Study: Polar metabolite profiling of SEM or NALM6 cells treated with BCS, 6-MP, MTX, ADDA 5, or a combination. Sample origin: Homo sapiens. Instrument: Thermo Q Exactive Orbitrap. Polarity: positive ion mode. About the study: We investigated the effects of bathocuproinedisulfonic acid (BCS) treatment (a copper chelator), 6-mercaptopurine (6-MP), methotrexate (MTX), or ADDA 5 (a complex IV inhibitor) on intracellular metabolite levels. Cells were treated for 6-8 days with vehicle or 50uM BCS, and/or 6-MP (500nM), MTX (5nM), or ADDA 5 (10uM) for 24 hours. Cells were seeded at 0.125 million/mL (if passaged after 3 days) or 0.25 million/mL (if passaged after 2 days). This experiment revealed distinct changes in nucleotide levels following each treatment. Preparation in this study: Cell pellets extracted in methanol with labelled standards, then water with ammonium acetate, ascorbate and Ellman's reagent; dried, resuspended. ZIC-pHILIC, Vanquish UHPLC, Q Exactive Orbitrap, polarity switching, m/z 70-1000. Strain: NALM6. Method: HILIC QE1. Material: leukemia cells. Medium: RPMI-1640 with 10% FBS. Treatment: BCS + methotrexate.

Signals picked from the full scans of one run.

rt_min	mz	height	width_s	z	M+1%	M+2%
8.27	389.011	3.3e5	13	-	-	-
8.27	190.071	3.2e5	26	-	-	-
8.27	366.066	3.2e5	10	-	-	-
8.27	391.047	3.0e5	14	-	-	-
8.27	272.087	2.7e5	14	-	-	-
8.27	176.055	2.7e5	29	-	-	-
8.27	340.087	2.6e5	29	-	-	-
8.27	267.061	2.6e5	11	-	-	-
8.27	324.092	2.5e5	24	-	-	-
8.27	124.050	2.4e5	24	-	-	-
8.27	261.071	2.1e5	13	-	-	-
8.27	421.107	2.0e5	14	-	-	-
8.27	323.108	2.0e5	21	-	-	-
8.27	235.092	2.0e5	21	-	-	-
8.27	246.060	1.9e5	29	-	-	-
8.27	400.071	1.8e5	16	-	-	-
8.27	332.097	1.7e5	18	-	-	-
8.27	163.071	1.7e5	29	-	-	-
8.27	288.070	1.7e5	18	-	-	-
8.27	230.027	1.7e5	13	-	-	-
8.27	331.077	1.7e5	14	-	-	-
8.27	271.092	1.5e5	11	-	-	-
8.27	348.091	1.5e5	14	-	-	-
8.27	262.103	1.5e5	10	-	-	-
8.27	338.071	1.5e5	13	-	-	-
8.27	346.113	1.4e5	32	-	-	-
8.27	361.124	1.4e5	46	-	-	-
8.27	274.055	1.4e5	21	-	-	-
8.27	337.030	1.4e5	11	-	-	-
8.27	244.081	1.2e5	8	-	-	-
8.27	168.011	1.2e5	13	-	-	-
8.27	376.087	1.1e5	16	-	-	-
8.27	317.048	1.1e5	11	-	-	-
8.27	350.107	1.1e5	26	-	-	-
8.30	322.076	7.7e5	30	1	18	-
8.30	166.071	7.0e5	18	-	-	-
8.30	291.082	5.7e5	16	-	-	-
8.30	215.066	5.3e5	19	-	-	-
8.30	351.043	5.1e5	11	-	-	-
8.30	259.092	3.8e5	24	-	-	-
8.30	364.123	3.8e5	24	-	-	-
8.30	88.039	3.5e5	10	-	-	-
8.30	264.071	3.5e5	18	-	-	-
8.30	382.042	3.2e5	11	-	-	-
8.30	197.055	3.0e5	16	-	-	-
8.30	318.080	3.0e5	16	-	-	-
8.30	361.182	2.9e5	16	-	-	-
8.30	290.086	2.8e5	51	-	-	-
8.30	224.076	2.6e5	26	-	-	-
8.30	216.050	2.5e5	19	-	-	-
8.30	113.023	2.3e5	26	-	-	-
8.30	377.118	1.6e5	21	-	-	-
8.30	403.097	1.5e5	47	-	-	-
8.30	362.107	1.5e5	48	-	-	-
8.30	179.027	1.3e5	26	-	-	-
8.30	187.071	1.3e5	42	-	-	-
8.30	345.042	1.2e5	6	-	-	-
8.30	111.007	1.1e5	16	-	-	-
8.30	228.232	1.1e5	10	-	-	-
8.30	345.092	1.0e5	10	-	-	-
8.33	336.091	7.8e5	27	-	-	-
8.33	303.082	6.9e5	10	-	-	-
8.33	339.103	5.0e5	18	-	-	-
8.33	378.083	5.0e5	18	-	-	-
8.33	227.066	4.6e5	11	-	-	-
8.33	157.060	4.4e5	16	-	-	-
8.33	361.085	3.1e5	11	-	-	-
8.33	238.091	3.1e5	19	-	-	-
8.33	188.055	2.9e5	14	-	-	-
8.33	249.071	2.8e5	22	-	-	-
8.33	316.064	2.7e5	14	-	-	-
8.33	160.060	2.2e5	54	-	-	-
8.33	308.097	2.1e5	16	-	-	-
8.33	74.024	2.0e5	13	-	-	-
8.33	493.110	1.9e5	11	-	-	-
8.33	326.107	1.8e5	10	-	-	-
8.33	106.086	1.6e5	18	-	-	-
8.33	332.060	1.5e5	29	-	-	-
8.33	322.112	1.5e5	29	-	-	-
8.33	209.055	1.4e5	14	-	-	-
8.33	289.055	1.3e5	10	-	-	-
8.33	322.095	1.3e5	6	-	-	-
8.33	351.103	1.3e5	38	-	-	-
8.33	375.103	1.2e5	24	-	-	-
8.33	243.061	1.2e5	13	-	-	-
8.33	424.108	1.2e5	19	-	-	-
8.33	390.102	1.1e5	10	-	-	-
8.35	178.071	4.4e5	16	-	-	-
8.35	274.103	3.2e5	51	-	-	-
8.35	393.102	3.2e5	18	-	-	-
8.35	172.060	2.8e5	37	-	-	-
8.35	335.081	2.3e5	18	-	-	-
8.35	181.060	2.0e5	13	-	-	-
8.35	386.119	1.5e5	27	-	-	-
8.35	246.108	1.4e5	11	-	-	-
8.35	355.067	1.4e5	21	-	-	-
8.35	366.102	1.4e5	22	-	-	-
8.35	87.044	1.4e5	11	-	-	-
8.35	378.102	1.3e5	35	-	-	-
8.35	272.076	1.2e5	11	-	-	-
8.35	347.108	1.1e5	21	-	-	-
8.35	392.118	1.1e5	13	-	-	-
8.38	104.070	6.0e5	21	-	-	-
8.38	85.076	3.0e5	10	-	-	-
8.38	508.109	2.4e5	14	-	-	-
8.38	221.003	2.1e5	40	-	-	-
8.38	344.097	2.0e5	16	-	-	-
8.38	219.995	1.4e5	10	-	-	-
8.38	159.076	1.1e5	14	-	-	-
8.38	320.097	9.6e4	13	-	-	-
8.41	498.108	6.1e5	8	-	-	-
8.41	148.051	5.3e5	19	-	-	-
8.41	184.080	5.1e5	10	-	-	-
8.41	148.047	3.0e5	11	-	-	-
8.41	85.028	2.8e5	24	-	-	-
8.41	175.071	2.5e5	19	-	-	-
8.41	285.069	2.2e5	14	-	-	-
8.41	270.060	1.2e5	26	-	-	-
8.41	360.092	1.1e5	14	-	-	-
8.43	290.098	5.2e5	13	-	-	-
8.43	252.107	4.5e5	14	-	-	-
8.43	184.139	1.8e5	19	-	-	-
8.43	365.118	1.6e5	32	-	-	-
8.43	146.081	1.1e5	13	-	-	-
8.46	125.084	8.0e5	6	-	-	-
8.46	136.064	6.9e5	11	-	-	-
8.46	148.070	4.0e5	13	-	-	-
8.46	351.033	3.6e5	6	-	-	-
8.46	156.042	2.8e5	18	-	-	-
8.46	232.092	2.2e5	14	-	-	-
8.46	80.049	1.7e5	19	-	-	-
8.46	126.066	1.6e5	113	-	-	-
8.46	344.059	1.3e5	29	-	-	-
8.46	203.114	1.2e5	19	-	-	-
8.46	239.138	1.1e5	14	-	-	-
8.46	130.010	1.0e5	8	-	-	-
8.46	188.091	9.6e4	18	-	-	-
8.49	149.057	9.3e5	14	-	-	-
8.49	131.034	4.9e5	14	-	-	-
8.49	302.098	4.8e5	24	-	-	-
8.49	148.012	4.3e5	11	-	-	-
8.49	222.029	4.0e5	18	-	-	-
8.49	391.097	3.3e5	13	-	-	-
8.49	192.024	2.2e5	14	-	-	-
8.49	547.151	2.1e5	14	-	-	-
8.49	384.114	1.9e5	13	-	-	-
8.49	166.026	1.7e5	13	-	-	-
8.49	112.075	1.3e5	18	-	-	-
8.49	290.240	1.3e5	26	-	-	-
8.49	86.096	1.2e5	26	-	-	-
8.49	153.070	1.2e5	10	-	-	-
8.51	184.064	9.2e5	11	-	-	-
8.51	241.081	6.7e5	14	-	-	-
8.51	125.000	6.6e5	19	-	-	-
8.51	185.070	5.2e5	19	-	-	-
8.51	184.087	2.6e5	18	-	-	-
8.51	184.007	2.5e5	11	-	-	-
8.51	389.120	2.3e5	13	-	-	-
8.51	150.076	2.2e5	18	-	-	-
8.51	135.080	1.2e5	27	-	-	-
8.51	289.055	1.1e5	13	-	-	-
8.51	146.165	9.0e4	13	-	-	-
8.54	238.045	5.3e5	13	-	-	-
8.54	89.055	1.1e5	10	-	-	-
8.57	123.079	1.7e5	32	-	-	-
8.57	180.050	1.7e5	16	-	-	-
8.57	228.232	1.5e5	30	-	-	-
8.57	224.055	8.7e4	13	-	-	-
8.59	110.057	4.8e5	14	-	-	-
8.59	198.052	3.6e5	14	-	-	-
8.59	155.045	3.2e5	109	-	-	-
8.59	184.141	1.7e5	10	-	-	-
8.59	226.070	1.4e5	18	-	-	-
8.59	225.087	1.0e5	16	-	-	-
8.59	113.034	1.0e5	13	-	-	-
8.59	169.097	9.6e4	32	-	-	-
8.59	338.157	9.4e4	8	-	-	-
8.59	664.116	8.8e4	11	-	-	-
8.62	153.077	7.6e5	54	-	-	-
8.62	584.145	1.1e5	16	-	-	-
8.62	660.146	1.1e5	16	-	-	-
8.62	135.101	8.5e4	13	-	-	-
8.65	184.066	8.1e5	18	-	-	-
8.65	143.056	2.0e5	11	-	-	-
8.65	157.133	1.3e5	30	-	-	-
8.65	239.148	1.2e5	6	-	-	-
8.65	192.069	1.1e5	16	-	-	-
8.65	144.138	1.0e5	45	-	-	-
8.67	298.096	7.9e5	21	1	11	-
8.67	350.071	7.9e5	19	1	16	-
8.67	184.083	6.7e5	16	-	-	-
8.67	148.068	5.7e5	18	-	-	-
8.67	96.044	4.3e5	19	-	-	-
8.67	120.102	3.2e5	11	-	-	-
8.67	102.091	2.5e5	34	-	-	-
8.67	345.105	2.3e5	11	-	-	-
8.67	280.102	2.1e5	61	-	-	-
8.67	461.357	2.1e5	16	-	-	-
8.67	710.116	1.6e5	13	-	-	-
8.67	722.509	1.3e5	37	-	-	-
